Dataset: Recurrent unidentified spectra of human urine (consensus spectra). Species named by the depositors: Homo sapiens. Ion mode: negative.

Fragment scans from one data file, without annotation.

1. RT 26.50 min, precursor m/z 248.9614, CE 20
'100.9334','2'
'112.9854','100'
'154.9735','8'

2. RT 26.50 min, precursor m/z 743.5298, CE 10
'742.5360','3'
'742.6102','1'
'743.5290','100'

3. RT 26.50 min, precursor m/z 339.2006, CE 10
'112.9848','1'
'339.1999','100'

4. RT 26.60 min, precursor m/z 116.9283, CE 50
'90.0094','12'
'99.9255','100'
'100.9256','2'
'116.9282','5'

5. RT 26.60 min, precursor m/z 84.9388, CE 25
'83.9307','16'
'84.9385','100'
'84.9905','38'
'85.0291','1'

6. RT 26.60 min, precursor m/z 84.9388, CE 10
'57.0342','1'
'84.9386','100'

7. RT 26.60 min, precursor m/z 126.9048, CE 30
'126.9047','100'

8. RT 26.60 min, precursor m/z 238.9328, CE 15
'102.9567','100'
'112.9855','10'
'170.9442','3'
'170.9592','3'
'194.9056','3'

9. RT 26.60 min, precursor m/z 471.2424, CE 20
'471.1137','2'
'471.2416','100'

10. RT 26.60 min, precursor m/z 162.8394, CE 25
'57.9756','4'
'82.0297','2'
'91.0188','2'
'94.9808','1'
'118.9925','10'
'119.0138','3'
'119.0502','1'
'134.9084','2'
'135.0034','1'
'162.8391','100'

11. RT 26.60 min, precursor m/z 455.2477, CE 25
'96.9587','1'
'136.8936','6'
'138.9088','2'
'182.8991','6'
'182.9155','2'
'187.0059','4'
'230.0121','5'
'250.8863','1'
'455.2468','100'

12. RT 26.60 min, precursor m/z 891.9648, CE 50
'78.9566','26'
'96.9576','35'
'152.9933','10'
'185.9170','12'
'241.0104','13'
'283.2623','21'
'297.9310','13'
'315.9414','100'
'415.9351','21'
'429.9510','8'

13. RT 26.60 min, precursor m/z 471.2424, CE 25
'96.9587','1'
'471.2416','100'

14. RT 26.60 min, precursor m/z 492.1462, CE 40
'61.9882','4'
'92.9279','5'
'94.9249','8'
'119.9469','4'
'162.8386','5'
'164.8360','16'
'201.8890','3'
'455.1791','15'
'457.1768','9'
'492.1452','100'

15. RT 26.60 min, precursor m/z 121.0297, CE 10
'120.9036','1'
'121.0294','100'

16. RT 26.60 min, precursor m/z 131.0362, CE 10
'130.0284','6'
'130.8782','1'
'130.9927','1'
'131.0361','100'
'131.0609','3'

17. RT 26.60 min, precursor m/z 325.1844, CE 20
'131.0356','1'
'325.1839','100'

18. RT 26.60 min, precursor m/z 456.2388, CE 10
'119.9465','1'
'146.9655','1'
'184.8959','1'
'320.8419','2'
'320.8713','3'
'330.8706','1'
'388.8587','2'
'412.2474','4'
'430.2578','5'
'456.2372','100'

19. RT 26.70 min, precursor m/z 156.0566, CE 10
'155.0488','1'
'155.0611','1'
'155.8739','1'
'156.0565','100'

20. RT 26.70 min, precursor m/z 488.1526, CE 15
'119.9464','1'
'146.9656','1'
'216.8797','1'
'293.8226','1'
'351.8314','1'
'488.1507','100'

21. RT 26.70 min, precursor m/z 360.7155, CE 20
'126.9045','3'
'157.0113','1'
'293.1787','1'
'360.7144','100'

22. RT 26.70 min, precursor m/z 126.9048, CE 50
'126.9047','100'

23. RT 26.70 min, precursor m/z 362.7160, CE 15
'275.8193','1'
'278.7901','1'
'300.8751','1'
'316.8700','1'
'344.8650','2'
'362.7145','100'

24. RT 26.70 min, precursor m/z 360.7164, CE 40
'61.9882','6'
'89.0242','3'
'100.9334','3'
'116.9283','3'
'126.9049','100'
'293.1795','3'
'360.7148','53'

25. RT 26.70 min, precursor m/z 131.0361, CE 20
'104.0251','1'
'131.0360','100'

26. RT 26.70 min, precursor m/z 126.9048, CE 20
'82.9438','1'
'126.9047','100'

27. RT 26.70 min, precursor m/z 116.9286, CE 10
'99.9257','1'
'116.9284','100'

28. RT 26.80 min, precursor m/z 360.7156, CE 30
'61.9881','1'
'89.0238','1'
'100.9329','1'
'126.9045','29'
'157.0113','1'
'293.1790','1'
'360.7145','100'

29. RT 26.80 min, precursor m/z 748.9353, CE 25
'84.9905','10'
'146.9659','6'
'184.9843','16'
'250.9762','100'
'416.9616','30'

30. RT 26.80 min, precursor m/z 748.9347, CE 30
'84.9905','17'
'119.9469','2'
'146.9659','5'
'184.9843','17'
'250.9762','100'
'416.9616','10'

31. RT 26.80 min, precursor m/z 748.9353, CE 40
'61.9882','4'
'84.9905','68'
'119.9469','5'
'146.9659','8'
'184.9843','36'
'250.9762','100'

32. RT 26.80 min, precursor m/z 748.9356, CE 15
'61.9881','2'
'84.9906','2'
'146.9659','6'
'184.9843','18'
'250.9762','68'
'340.8995','3'
'408.8876','2'
'416.9616','100'
'582.9472','15'

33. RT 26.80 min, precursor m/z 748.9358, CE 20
'84.9905','5'
'146.9658','6'
'184.9843','17'
'250.9762','100'
'340.8987','3'
'416.9616','71'
'582.9468','3'

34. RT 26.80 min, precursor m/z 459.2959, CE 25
'61.9882','1'
'102.9567','1'
'119.9469','7'
'129.9757','3'
'146.9659','2'
'187.8609','1'
'254.8280','3'
'264.8568','1'
'322.8153','1'
'459.2942','100'

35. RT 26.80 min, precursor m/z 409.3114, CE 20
'152.9945','1'
'409.3106','100'

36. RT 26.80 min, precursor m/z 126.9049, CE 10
'82.9440','1'
'126.9048','100'

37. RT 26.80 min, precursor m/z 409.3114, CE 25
'152.9947','2'
'409.3106','100'

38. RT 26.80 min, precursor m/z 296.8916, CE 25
'92.9279','100'
'102.9566','52'
'112.9852','4'
'229.0389','9'
'238.8358','15'

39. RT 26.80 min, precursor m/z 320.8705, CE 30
'116.9278','8'
'121.0650','5'
'126.9043','7'
'131.0356','100'
'132.0388','5'
'138.8900','44'
'145.0609','4'
'193.0500','11'
'240.9780','4'
'320.8698','10'

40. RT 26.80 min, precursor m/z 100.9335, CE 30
'83.9307','31'
'100.9334','100'

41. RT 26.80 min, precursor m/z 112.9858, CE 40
'68.9956','100'

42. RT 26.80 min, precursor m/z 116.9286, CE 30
'99.9257','100'
'116.9285','85'

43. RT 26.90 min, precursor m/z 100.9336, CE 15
'99.9259','4'
'100.9054','1'
'100.9334','100'

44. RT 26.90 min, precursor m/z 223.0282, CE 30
'74.9901','2'
'93.0007','5'
'96.9594','1'
'149.0090','3'
'156.0561','3'
'206.9966','3'
'223.0280','100'

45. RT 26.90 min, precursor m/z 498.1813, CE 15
'119.9466','1'
'125.8730','4'
'146.9657','1'
'226.9090','1'
'293.8229','1'
'303.8518','1'
'418.2130','2'
'453.1818','11'
'498.1795','100'

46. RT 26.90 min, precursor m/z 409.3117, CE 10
'340.8586','1'
'409.3109','100'

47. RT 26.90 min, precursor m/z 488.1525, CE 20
'119.9465','1'
'146.9657','2'
'216.8797','1'
'283.8441','1'
'293.8227','1'
'351.8316','1'
'488.1507','100'

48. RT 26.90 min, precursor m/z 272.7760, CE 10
'126.9044','1'
'187.0065','1'
'204.9028','1'
'227.9536','1'
'229.1594','1'
'238.0772','1'
'272.7756','100'

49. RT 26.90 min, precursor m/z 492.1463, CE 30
'61.9880','1'
'92.9276','1'
'94.9249','1'
'119.9468','1'
'146.9655','1'
'162.8387','1'
'164.8359','1'
'220.8711','1'
'455.1792','1'
'492.1454','100'

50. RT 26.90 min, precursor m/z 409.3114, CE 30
'152.9947','2'
'409.3106','100'

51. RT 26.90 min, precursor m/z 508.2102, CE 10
'119.9467','1'
'146.9655','1'
'245.8932','1'
'303.8519','4'
'313.8806','2'
'371.8396','4'
'381.8685','1'
'418.2131','2'
'439.8303','1'
'508.2084','100'

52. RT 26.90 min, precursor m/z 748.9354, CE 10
'61.9880','3'
'129.9755','3'
'146.9658','10'
'184.9843','21'
'250.9761','36'
'416.9616','100'
'416.9944','2'
'582.9469','53'

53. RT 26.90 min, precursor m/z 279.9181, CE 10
'142.9955','1'
'144.9228','1'
'212.0020','1'
'261.9767','1'
'279.9178','100'

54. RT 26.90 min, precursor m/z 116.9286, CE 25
'73.0294','1'
'99.9257','41'
'116.9284','100'

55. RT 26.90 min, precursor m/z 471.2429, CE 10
'471.1132','10'
'471.1588','1'
'471.2420','100'
'471.3324','1'

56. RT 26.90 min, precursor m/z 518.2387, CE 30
'101.9408','8'
'119.9469','17'
'145.9307','14'
'146.9658','5'
'160.8419','4'
'384.2519','68'
'385.2595','36'
'428.2415','25'
'429.2495','100'
'473.2395','46'

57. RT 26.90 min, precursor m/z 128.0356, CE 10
'84.9386','2'
'128.0352','100'

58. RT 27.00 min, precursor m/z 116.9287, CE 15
'73.0294','1'
'99.9257','3'
'116.9284','100'

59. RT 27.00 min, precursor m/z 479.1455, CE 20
'187.0058','1'
'208.8685','1'
'274.8845','2'
'342.8721','1'
'479.1446','100'

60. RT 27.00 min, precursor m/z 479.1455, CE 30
'126.9037','2'
'187.0057','1'
'206.8967','1'
'208.8683','1'
'255.2321','1'
'274.8845','2'
'399.0514','1'
'479.1446','100'
